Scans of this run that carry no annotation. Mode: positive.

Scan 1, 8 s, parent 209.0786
209.075=100.00, 192.061=3.87, 167.116=3.01,
167.069=1.81, 167.035=4.21, 151.107=2.58,
150.055=2.00, 149.093=3.84, 149.020=73.49,
146.062=1.69, 134.087=3.78, 126.022=1.57,
126.013=1.57, 125.091=8.86, 121.027=6.66,
120.016=3.57, 120.006=4.21, 93.030=2.25,
74.009=1.60, 67.056=1.53, 65.038=2.35,
59.060=5.46

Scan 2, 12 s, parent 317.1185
317.116=100.00, 300.260=2.54, 300.226=3.63,
300.181=7.44, 300.150=2.90, 299.178=2.17,
282.255=9.68, 282.209=10.03, 275.159=3.48,
274.976=3.48, 268.199=4.12, 258.252=7.57,
258.165=3.37, 258.144=2.02, 257.966=2.69,
257.110=4.70, 257.037=4.70, 257.002=2.85,
256.965=71.73, 256.131=2.68, 250.195=2.65,
246.241=1.97, 238.872=1.94, 233.159=1.92,
221.007=3.74, 198.965=1.77, 197.082=1.77,
197.047=10.59, 196.937=1.76, 184.077=2.27,
178.927=2.24, 154.931=5.22, 98.975=6.88,
88.116=6.79, 86.095=1.85, 59.063=6.04

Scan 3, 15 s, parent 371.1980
371.195=100.00, 354.370=5.91, 354.342=2.95,
354.324=2.01, 354.278=1.88, 353.267=4.29,
352.882=1.88, 336.264=3.14, 311.039=3.14,
310.956=1.51, 310.934=2.77, 295.191=1.72,
293.015=1.46, 285.162=2.53, 268.980=7.25,
268.273=1.87, 266.968=1.98, 259.188=4.13,
241.178=1.77, 228.132=2.15, 223.095=2.77,
197.073=1.80, 166.954=4.24, 147.064=3.29,
129.053=10.93, 123.078=1.74, 111.045=4.36,
102.130=2.45, 101.061=3.15, 89.120=1.48,
88.115=3.75, 71.088=1.62, 59.089=1.53,
59.062=73.00

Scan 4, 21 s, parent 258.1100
241.210=2.23, 241.152=4.79, 241.077=11.10,
240.143=3.82, 240.090=2.21, 223.079=3.68,
187.104=4.76, 184.070=21.19, 166.058=11.82,
159.076=2.07, 140.106=3.41, 130.047=4.03,
124.998=45.13, 104.105=100.00, 98.984=6.27,
86.095=14.66, 84.046=3.62, 71.072=3.07,
60.082=4.63

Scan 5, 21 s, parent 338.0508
338.055=7.93, 336.054=3.66, 321.225=12.02,
321.151=3.76, 321.128=2.27, 320.181=3.24,
320.146=3.99, 303.224=3.92, 303.207=7.56,
303.136=2.53, 285.050=21.12, 283.051=7.34,
232.046=13.10, 230.049=9.61, 215.135=2.13,
205.163=2.34, 196.066=6.00, 194.068=5.90,
191.113=3.38, 179.040=100.00, 177.043=99.46,
165.073=5.22, 156.082=2.26, 147.067=2.81,
141.069=2.75, 126.037=2.34, 124.042=3.36,
119.073=2.51, 105.090=5.26, 103.039=2.58,
90.061=4.09, 88.064=23.30, 73.035=4.53,
71.038=15.76

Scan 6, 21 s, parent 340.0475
340.044=5.48, 323.170=5.64, 306.032=3.14,
287.046=17.16, 285.046=7.39, 276.159=2.38,
248.124=3.82, 234.040=7.09, 232.044=8.94,
217.109=4.44, 208.137=3.00, 207.177=2.27,
198.063=2.16, 196.066=4.56, 181.037=37.48,
179.039=100.00, 177.042=37.82, 173.080=3.68,
156.076=3.78, 143.062=3.73, 141.066=3.20,
126.038=2.63, 107.087=3.58, 105.091=4.35,
90.060=6.93, 88.063=9.96, 73.034=6.45,
71.037=8.70

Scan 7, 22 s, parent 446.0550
446.051=18.18, 444.064=18.14, 437.276=15.31,
429.254=14.27, 429.234=30.45, 429.210=11.60,
428.205=7.13, 411.217=8.73, 395.044=8.56,
393.046=17.07, 391.067=8.52, 340.048=94.02,
338.064=13.01, 338.045=46.36, 336.056=7.90,
292.155=49.52, 287.045=35.34, 287.034=13.86,
285.047=78.94, 266.094=12.64, 265.122=16.73,
246.140=9.46, 240.105=10.68, 234.036=10.35,
232.054=12.93, 232.039=12.93, 230.059=5.88,
230.039=6.34, 219.115=11.48, 196.068=16.02,
181.041=17.54, 179.038=100.00, 177.044=66.53,
104.069=7.90, 103.042=10.05, 88.063=8.08

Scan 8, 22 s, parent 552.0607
552.061=77.39, 546.308=23.70, 535.272=17.58,
535.214=49.84, 535.191=29.32, 535.166=43.98,
535.112=17.58, 534.536=23.45, 534.222=52.72,
517.223=57.66, 498.993=45.29, 494.204=67.58,
492.204=22.49, 455.180=21.64, 449.218=24.17,
439.193=21.25, 419.257=20.76, 384.873=19.89,
381.074=100.00, 368.148=21.88, 365.128=19.38,
320.718=18.16, 318.715=18.10, 304.744=50.90,
300.193=17.57, 242.009=25.62, 225.979=38.12,
210.018=22.04, 173.077=20.00, 116.077=20.48,
112.895=21.35

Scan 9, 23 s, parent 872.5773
828.444=40.49, 828.404=11.06, 819.447=37.52,
812.535=15.26, 782.320=9.21, 774.609=10.69,
774.578=11.45, 774.549=10.69, 766.433=31.52,
740.482=8.96, 713.429=20.16, 711.522=10.98,
711.448=23.98, 660.435=100.00, 658.431=88.71,
656.513=17.93, 656.436=16.17, 620.447=31.61,
603.494=18.21, 586.482=9.97, 550.481=12.88,
530.530=25.29, 528.542=10.41, 488.541=9.10,
468.571=10.69, 381.089=8.84, 340.689=16.46,
336.686=8.94, 322.713=15.04, 320.717=14.26,
270.828=11.29, 264.756=9.16, 262.760=10.34,
260.763=9.97, 112.897=10.43

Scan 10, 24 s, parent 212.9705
212.970=25.51, 196.047=2.19, 114.892=100.00,
112.895=16.72

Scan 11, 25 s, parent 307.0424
289.145=2.90, 247.071=2.68, 246.920=2.01,
232.958=2.39, 232.945=3.26, 232.898=2.17,
225.086=5.12, 224.989=3.20, 224.983=9.92,
209.054=8.23, 209.046=2.06, 209.015=46.58,
208.970=100.00, 208.018=11.18, 207.021=2.05,
207.007=5.32, 206.975=3.07, 204.139=2.84,
178.067=3.32, 178.056=11.29, 174.994=4.70,
136.940=18.55, 112.891=5.59, 111.914=3.61,
109.915=8.87, 104.107=2.61, 94.928=2.08

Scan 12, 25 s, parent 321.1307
321.130=52.15, 238.913=7.48, 236.914=5.08,
223.024=10.28, 222.986=100.00, 222.939=7.57,
222.898=3.35, 220.942=12.12, 140.936=12.34,
138.937=29.10, 136.941=8.16

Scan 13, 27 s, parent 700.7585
700.761=39.28, 626.817=2.03, 602.914=2.99,
602.782=100.00, 528.841=5.05, 504.804=56.35,
430.878=3.38, 406.827=19.62, 332.894=25.24,
316.916=2.03, 308.851=55.52, 234.917=18.70,
210.872=8.28, 136.940=9.22, 112.894=4.99

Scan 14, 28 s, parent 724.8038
724.805=52.10, 626.827=92.19, 528.850=85.45,
430.870=29.76, 332.894=100.00, 251.029=2.09,
234.917=57.91, 136.939=15.28

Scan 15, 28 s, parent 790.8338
790.835=100.00, 760.758=1.68, 730.881=6.36,
730.845=3.05, 730.824=2.19, 730.759=1.64,
692.996=1.60, 692.944=1.60, 692.855=25.90,
632.905=9.83, 626.839=2.28, 610.852=39.09,
605.568=2.94, 605.533=1.87, 602.790=1.49,
595.013=2.47, 594.881=39.55, 534.911=3.99,
528.837=5.34, 512.875=36.38, 497.031=1.81,
496.969=2.21, 496.899=33.23, 436.947=10.35,
430.862=3.83, 415.041=2.27, 414.898=26.05,
398.993=4.08, 398.922=7.69, 348.323=1.51,
332.894=26.59, 316.920=43.80, 300.945=3.84,
234.917=22.52, 218.941=7.06, 136.938=8.26

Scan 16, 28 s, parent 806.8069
806.804=100.00, 776.780=2.42, 708.953=2.13,
708.880=1.63, 708.832=20.62, 626.826=33.54,
610.849=69.87, 610.754=1.66, 528.848=28.71,
512.871=55.47, 430.872=10.68, 414.896=23.78,
332.894=50.00, 316.918=31.05, 234.917=27.66,
218.941=4.82, 136.940=5.29

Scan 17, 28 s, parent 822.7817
822.779=79.49, 724.983=2.10, 724.804=15.49,
724.736=2.10, 626.827=100.00, 528.849=74.32,
430.871=21.57, 332.894=67.87, 234.918=24.40,
136.939=5.37

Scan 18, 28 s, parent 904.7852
904.779=100.00, 874.727=7.92, 844.960=2.31,
844.834=4.03, 844.757=3.46, 844.714=2.88,
807.055=2.25, 806.983=2.25, 806.823=18.95,
806.794=15.58, 806.749=2.82, 724.802=8.01,
709.025=5.02, 708.824=28.86, 708.769=2.11,
708.741=3.17, 648.810=6.57, 626.829=23.51,
610.988=1.96, 610.849=60.16, 605.549=3.90,
550.864=2.33, 528.846=30.10, 512.874=33.91,
438.867=2.91, 430.891=4.73, 430.868=10.06,
414.903=9.00, 414.887=4.76, 332.894=37.96,
316.918=18.86, 236.910=2.29, 234.917=21.36,
218.941=2.16, 136.941=3.10

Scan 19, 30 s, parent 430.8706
430.872=21.59, 332.895=98.78, 234.916=100.00,
136.940=69.24

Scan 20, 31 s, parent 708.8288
678.725=7.25, 611.022=13.76, 610.857=67.29,
610.836=37.08, 550.930=6.53, 529.115=3.20,
528.848=35.21, 513.000=3.15, 512.966=6.30,
512.897=12.61, 512.878=15.31, 512.862=6.08,
481.188=33.57, 430.869=18.77, 426.142=11.49,
425.137=100.00, 415.051=11.34, 415.040=14.17,
414.912=2.83, 414.888=18.42, 398.982=2.78,
333.009=2.54, 332.889=47.14, 323.123=7.50,
323.068=7.50, 316.920=42.11, 251.034=19.84,
236.912=12.85, 235.047=3.20, 234.916=48.90,
218.940=4.12, 176.878=24.98, 136.939=34.42

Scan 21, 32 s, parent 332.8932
332.897=42.75, 280.232=2.63, 235.049=7.33,
234.917=87.60, 213.068=2.37, 136.939=100.00

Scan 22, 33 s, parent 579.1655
579.165=14.44, 481.188=100.00

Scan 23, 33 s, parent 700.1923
700.191=19.32, 426.139=7.15, 425.136=100.00,
314.022=15.72

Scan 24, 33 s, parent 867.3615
867.363=27.37, 481.188=100.00, 453.167=3.35,
425.136=39.58

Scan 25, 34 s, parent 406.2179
406.212=33.74, 389.186=100.00, 269.130=6.92,
268.127=5.41, 147.065=2.47, 122.068=5.67,
121.065=9.46, 107.077=2.33, 106.074=9.44,
105.070=14.34

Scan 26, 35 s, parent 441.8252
425.303=100.00, 425.262=14.28, 425.174=57.12,
231.078=52.66, 119.082=50.37

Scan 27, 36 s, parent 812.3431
426.141=98.68, 425.137=100.00

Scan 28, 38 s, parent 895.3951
895.396=59.72, 481.189=94.04, 453.168=100.00

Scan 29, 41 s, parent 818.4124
818.402=49.44, 633.595=3.76, 633.567=3.76,
575.503=4.03, 547.476=22.01, 453.167=5.70,
432.237=73.24, 415.211=100.00, 404.250=2.50,
404.212=14.53, 387.181=36.04, 281.135=6.06,
267.130=3.16, 147.066=3.40, 135.079=2.32,
119.086=7.89, 105.070=2.49

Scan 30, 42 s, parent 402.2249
402.226=100.00, 385.270=9.33, 385.228=2.32,
385.208=3.48, 385.179=3.19, 385.155=2.80,
367.300=3.26, 367.277=4.39, 367.240=3.68,
349.280=2.30, 338.265=8.61, 335.226=5.32,
320.128=2.38, 309.225=2.17, 301.146=1.97,
293.206=1.94, 281.129=4.46, 265.106=5.94,
166.055=3.49, 119.050=3.71, 88.113=95.65,
88.078=5.13

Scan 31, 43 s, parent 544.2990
544.304=100.00, 527.408=1.95, 527.369=4.46,
527.284=0.84, 527.260=2.32, 527.143=1.11,
526.285=1.39, 509.324=2.46, 438.210=1.27,
415.250=1.48, 404.999=0.98, 359.257=8.01,
133.080=1.17, 130.160=1.94, 130.098=37.84,
129.104=7.58, 112.087=5.20, 88.112=4.52,
87.059=1.55, 70.067=1.86

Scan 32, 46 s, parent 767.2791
453.168=100.00, 353.083=2.15

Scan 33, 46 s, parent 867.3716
867.376=39.38, 453.168=100.00

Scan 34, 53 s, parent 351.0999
351.099=100.00, 334.265=2.66, 334.239=0.73,
333.329=10.87, 333.271=0.64, 333.234=3.46,
333.152=1.21, 316.228=0.94, 310.234=0.70,
291.081=0.90, 290.973=0.68, 269.153=3.84,
265.138=0.86, 237.110=0.81, 213.061=0.58,
195.880=0.74, 187.151=0.54, 183.137=0.54,
173.092=0.70, 165.091=0.51, 139.079=0.62,
109.100=0.97, 95.085=0.90, 74.101=0.57,
74.098=1.29, 59.062=2.14

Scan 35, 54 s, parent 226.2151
226.216=100.00, 209.148=5.13, 208.213=19.63,
144.135=1.42, 143.158=9.91, 125.022=5.29,
123.080=1.31, 109.095=4.94, 92.054=4.54,
81.074=2.13, 77.042=4.15, 70.071=7.43

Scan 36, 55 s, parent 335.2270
318.279=4.64, 318.248=26.31, 318.232=5.16,
318.189=6.19, 317.251=15.45, 317.200=12.36,
301.204=6.02, 300.232=6.01, 300.183=12.02,
294.268=6.45, 284.053=4.87, 277.221=2.89,
275.123=48.43, 274.931=4.31, 268.192=7.10,
263.165=2.81, 256.977=10.20, 256.959=7.88,
254.190=12.44, 253.195=4.14, 239.138=2.68,
238.901=4.02, 236.159=2.66, 233.114=8.83,
231.100=11.86, 210.030=3.77, 209.032=3.76,
179.110=3.48, 149.024=25.76, 144.076=4.17,
121.108=3.82, 109.065=7.25, 107.087=3.59,
93.072=4.19, 85.062=4.00, 59.063=100.00

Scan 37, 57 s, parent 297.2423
297.244=45.83, 281.046=4.72, 280.270=10.60,
280.162=51.71, 279.234=51.32, 261.220=12.51,
256.263=3.38, 251.240=8.92, 244.216=3.30,
239.140=4.35, 219.072=5.21, 214.153=2.06,
206.089=32.40, 205.084=14.11, 183.143=8.57,
173.140=3.70, 169.128=2.75, 159.161=2.66,
153.127=6.53, 150.026=92.29, 149.023=100.00,
123.080=8.20, 122.106=2.33, 122.032=3.88,
121.098=7.97, 119.086=3.07, 109.107=3.67,
95.087=3.43, 93.037=2.71, 81.074=5.70,
67.058=4.03, 59.064=2.09

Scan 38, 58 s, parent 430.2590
430.260=77.49, 413.311=4.97, 413.226=3.31,
395.321=4.32, 395.245=3.24, 395.209=2.16,
337.265=2.99, 333.296=6.94, 315.238=4.82,
161.129=2.07, 115.079=6.70, 88.112=100.00,
88.079=3.57, 59.063=3.85

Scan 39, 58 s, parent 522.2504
505.219=100.00, 504.261=2.22, 487.214=2.62,
479.227=5.13, 479.208=4.54, 399.154=4.97,
385.180=8.18, 385.163=15.77, 383.149=2.32,
381.238=4.00, 359.266=3.00, 337.273=16.03,
325.107=2.67, 265.108=18.12, 244.261=2.14,
164.005=2.41, 129.056=2.66, 119.050=11.43,
105.071=17.08

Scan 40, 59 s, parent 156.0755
156.077=71.24, 114.031=2.29, 110.073=100.00,
95.061=4.17, 93.046=15.19, 83.060=30.52,
82.051=3.88, 81.048=9.50, 66.036=4.35,
56.052=2.80

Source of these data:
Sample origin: Aedes albopictus
This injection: treatment: long day photoperiod (16h light:8h dark), non-diapause; material: eggs; time: 11 days post-oviposition; method: QTOF positive mode
Title: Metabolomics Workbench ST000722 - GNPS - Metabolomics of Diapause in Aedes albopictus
